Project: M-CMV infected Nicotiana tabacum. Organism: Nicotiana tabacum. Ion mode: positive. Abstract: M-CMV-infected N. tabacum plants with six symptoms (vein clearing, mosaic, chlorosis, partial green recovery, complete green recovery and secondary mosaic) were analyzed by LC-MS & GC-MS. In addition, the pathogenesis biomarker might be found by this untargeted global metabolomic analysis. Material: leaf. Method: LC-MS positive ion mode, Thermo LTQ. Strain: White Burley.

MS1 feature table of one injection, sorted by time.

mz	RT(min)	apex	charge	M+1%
333.3	4.26	8.0e3	-	-
86.4	4.28	2.8e4	-	-
346.2	4.28	1.2e4	-	-
954.6	4.28	2.3e4	1	77
268.1	4.28	2.2e4	-	-
433.4	4.28	2.1e4	1	25
179.3	4.29	2.3e4	-	-
223.1	4.29	1.8e4	-	-
298.3	4.29	1.2e4	-	-
273.3	4.29	9.5e3	-	-
356.3	4.29	7.4e3	-	-
807.4	4.30	1.6e4	1	60
392.3	4.30	1.4e4	-	-
361.3	4.30	1.1e4	-	-
744.5	4.30	8.0e3	1	75
488.6	4.30	8.0e3	-	-
92.3	4.30	2.3e4	-	-
128.0	4.30	8.8e3	-	-
538.3	4.31	7.5e3	-	-
318.2	4.32	3.1e4	1	35
282.2	4.32	9.9e3	-	-
344.4	4.32	7.5e3	-	-
391.2	4.33	3.5e4	-	-
390.3	4.33	3.3e4	-	-
208.2	4.33	3.2e4	-	-
405.3	4.33	3.2e4	-	-
334.4	4.33	2.1e4	-	-
226.0	4.33	2.1e4	-	-
389.4	4.33	2.1e4	-	-
406.2	4.33	1.7e4	-	-
130.1	4.33	1.5e4	-	-
404.4	4.33	1.4e4	-	-
427.4	4.33	1.2e4	-	-
520.2	4.33	1.1e4	-	-
428.4	4.33	9.8e3	-	-
335.4	4.33	8.4e3	-	-
322.3	4.33	8.1e3	-	-
300.3	4.33	1.6e4	-	-
376.2	4.33	9.4e3	-	-
381.3	4.34	2.5e4	1	37
488.2	4.34	2.3e4	-	-
358.4	4.34	2.2e4	-	-
493.4	4.34	1.8e4	1	43
286.3	4.34	1.7e4	-	-
337.5	4.34	9.3e3	-	-
308.4	4.34	8.7e3	-	-
285.2	4.34	8.7e3	-	-
314.3	4.34	8.2e3	-	-
610.3	4.34	8.0e3	-	-
323.3	4.35	1.2e4	-	-
315.3	4.35	1.1e4	-	-
579.1	4.35	1.1e4	-	-
378.4	4.35	9.4e3	-	-
332.3	4.35	8.8e3	-	-
330.3	4.36	1.5e4	-	-
352.1	4.36	1.4e4	-	-
331.4	4.36	1.3e4	-	-
312.3	4.36	1.2e4	-	-
357.4	4.37	1.8e4	-	-
422.2	4.37	1.2e4	-	-
377.3	4.37	1.1e4	-	-
423.3	4.37	1.1e4	-	-
222.1	4.38	1.7e4	-	-
221.1	4.38	1.2e4	-	-
692.8	4.38	8.2e3	1	46
220.1	4.39	2.2e4	-	-
262.2	4.39	8.7e3	-	-
505.4	4.39	7.9e3	-	-
492.5	4.39	1.1e4	-	-
138.1	4.39	1.1e4	-	-
514.6	4.39	7.5e3	-	-
117.1	4.40	1.1e4	-	-
338.2	4.41	9.7e3	-	-
537.4	4.41	8.5e3	-	-
258.2	4.42	9.6e3	-	-
386.4	4.42	8.0e3	-	-
387.4	4.43	9.7e3	-	-
382.4	4.43	9.6e3	-	-
343.2	4.43	8.3e3	-	-
824.6	4.43	7.5e3	-	-
582.4	4.43	9.2e3	-	-
860.4	4.43	8.4e3	1	61
303.5	4.44	2.0e4	-	-
851.5	4.45	1.8e4	1	49
483.1	4.45	1.6e4	-	-
587.5	4.45	1.6e4	1	58
967.2	4.45	1.2e4	-	-
548.7	4.45	9.2e3	-	-
407.4	4.46	1.2e4	-	-
346.3	4.46	1.8e4	-	-
433.4	4.47	2.1e4	-	-
345.6	4.47	1.5e4	-	-
329.3	4.47	1.1e4	-	-
351.3	4.47	9.6e3	-	-
411.2	4.47	9.1e3	-	-
567.3	4.47	7.7e3	-	-
589.6	4.47	7.6e3	-	-
954.6	4.48	4.1e4	1	77
86.3	4.48	2.0e4	-	-
389.5	4.48	1.5e4	-	-
